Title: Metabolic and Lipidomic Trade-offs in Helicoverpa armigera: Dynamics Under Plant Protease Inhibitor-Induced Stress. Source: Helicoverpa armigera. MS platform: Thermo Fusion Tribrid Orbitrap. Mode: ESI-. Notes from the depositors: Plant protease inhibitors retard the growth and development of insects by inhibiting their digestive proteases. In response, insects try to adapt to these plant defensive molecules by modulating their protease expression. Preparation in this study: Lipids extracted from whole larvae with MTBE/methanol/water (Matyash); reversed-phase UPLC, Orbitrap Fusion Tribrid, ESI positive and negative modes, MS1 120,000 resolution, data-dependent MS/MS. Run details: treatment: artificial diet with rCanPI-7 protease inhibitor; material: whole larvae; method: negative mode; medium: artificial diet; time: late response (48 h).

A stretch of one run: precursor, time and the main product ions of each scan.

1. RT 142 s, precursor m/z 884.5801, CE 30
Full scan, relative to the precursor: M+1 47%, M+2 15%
279.233 100
476.278 12

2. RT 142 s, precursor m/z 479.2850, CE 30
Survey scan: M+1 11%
152.996 7
171.006 5
279.233 27
280.236 100
281.239 54
282.242 69

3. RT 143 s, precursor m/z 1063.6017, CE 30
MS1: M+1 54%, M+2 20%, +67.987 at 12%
279.233 100
476.278 49

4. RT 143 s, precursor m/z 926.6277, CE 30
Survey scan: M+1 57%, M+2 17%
127.051 10
145.062 10
345.291 6
389.281 7
407.291 100

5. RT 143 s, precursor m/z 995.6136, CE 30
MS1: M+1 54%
279.233 100
476.278 16

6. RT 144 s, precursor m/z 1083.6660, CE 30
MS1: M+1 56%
279.233 100
504.310 47

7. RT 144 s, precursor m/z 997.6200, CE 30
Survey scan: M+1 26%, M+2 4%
152.996 5
214.049 5
279.233 100
280.236 80
281.239 23
476.278 10
477.282 14
478.286 10

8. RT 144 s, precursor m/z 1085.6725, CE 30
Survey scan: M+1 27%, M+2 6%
242.079 5
279.233 100
280.236 83
281.239 21
504.310 31
505.313 42
506.315 25

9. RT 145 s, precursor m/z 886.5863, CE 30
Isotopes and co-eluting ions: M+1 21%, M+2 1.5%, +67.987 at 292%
279.233 100
280.236 91
281.239 29
476.279 7
477.281 10
478.290 14

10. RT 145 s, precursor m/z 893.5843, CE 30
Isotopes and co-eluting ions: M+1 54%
485.283 100

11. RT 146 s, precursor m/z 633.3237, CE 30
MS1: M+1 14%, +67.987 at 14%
112.985 100
113.989 7
279.233 5
280.237 5
485.283 6

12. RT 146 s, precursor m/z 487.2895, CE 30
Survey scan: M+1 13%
173.491 1
487.289 100

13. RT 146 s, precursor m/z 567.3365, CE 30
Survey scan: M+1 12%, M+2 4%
100.933 65
158.975 37
279.233 41
280.236 100
281.239 60
282.242 41
507.318 17

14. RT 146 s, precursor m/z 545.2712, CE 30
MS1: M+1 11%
279.233 41
280.236 100
477.282 12

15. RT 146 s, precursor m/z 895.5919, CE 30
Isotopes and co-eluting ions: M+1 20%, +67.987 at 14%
485.283 50
486.286 100
487.289 70

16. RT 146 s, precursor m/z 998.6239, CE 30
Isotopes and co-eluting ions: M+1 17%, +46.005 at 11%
152.996 19
153.035 4
242.887 4
279.233 79
280.236 100
281.239 50
282.242 7
296.902 5
433.235 8
476.279 6
477.281 16
478.286 18
479.292 10
672.550 4

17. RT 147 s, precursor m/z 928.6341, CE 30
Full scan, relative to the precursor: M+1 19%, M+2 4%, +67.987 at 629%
127.051 22
128.055 6
145.062 21
146.065 4
152.995 7
345.291 5
389.281 5
390.284 7
391.286 5
407.291 78
408.295 100
409.298 55
433.236 4

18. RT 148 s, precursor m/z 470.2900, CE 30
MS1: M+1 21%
127.051 24
145.062 25
345.291 15
363.302 5
389.281 10
407.292 100

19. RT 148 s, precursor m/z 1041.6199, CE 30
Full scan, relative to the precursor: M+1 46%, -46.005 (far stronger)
152.996 100
171.006 5
435.252 70
522.282 18

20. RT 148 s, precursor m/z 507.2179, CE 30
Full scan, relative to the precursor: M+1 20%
82.030 5
100.934 44
116.928 5
126.019 16
152.996 8
181.955 5
209.950 10
227.959 5
237.067 5
278.248 4
279.233 100
301.073 4
409.198 6
409.229 4
432.135 4
443.200 5
471.195 7
489.207 6
507.218 11

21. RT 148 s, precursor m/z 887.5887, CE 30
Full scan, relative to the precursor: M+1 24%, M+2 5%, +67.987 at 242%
122.958 4
279.233 79
280.236 100
281.239 44
282.241 9
407.017 7
407.051 5
407.083 4
476.277 6
477.280 10
478.290 20
479.294 18
616.053 5
762.217 5

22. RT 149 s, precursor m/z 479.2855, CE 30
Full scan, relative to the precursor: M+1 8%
152.996 7
171.007 5
279.233 27
280.236 100
281.239 55
282.242 77

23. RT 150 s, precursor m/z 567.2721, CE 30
100.933 100
158.975 54
279.233 32
280.236 72
281.239 45
282.242 32
507.318 18

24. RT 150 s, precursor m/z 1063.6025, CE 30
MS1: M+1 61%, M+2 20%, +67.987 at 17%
279.233 100
408.296 4
476.278 67
544.266 8

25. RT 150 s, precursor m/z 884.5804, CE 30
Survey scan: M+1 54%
279.233 100
476.278 23

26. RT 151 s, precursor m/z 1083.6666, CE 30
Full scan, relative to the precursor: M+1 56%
279.233 100
504.310 77

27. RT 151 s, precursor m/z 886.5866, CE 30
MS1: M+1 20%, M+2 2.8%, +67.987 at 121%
196.038 7
279.233 100
280.236 89
281.239 29
476.279 14
477.282 19
478.288 18

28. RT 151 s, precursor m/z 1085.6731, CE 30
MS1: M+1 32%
85.092 4
224.070 6
279.233 100
280.236 76
281.240 24
407.241 4
435.701 5
471.039 4
485.281 5
498.584 6
504.310 39
505.313 61
506.316 38
978.957 6
1038.606 6

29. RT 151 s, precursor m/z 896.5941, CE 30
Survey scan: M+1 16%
140.046 7
225.252 7
261.240 6
283.043 7
332.220 7
402.223 7
405.977 9
485.282 40
486.286 100
487.289 97
488.293 52
588.795 8
598.582 6
742.846 7
870.948 9

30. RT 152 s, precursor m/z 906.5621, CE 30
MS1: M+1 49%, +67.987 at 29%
127.051 11
145.062 10
279.233 77
345.292 8
389.282 8
407.291 100
409.851 4
476.277 19
809.126 4
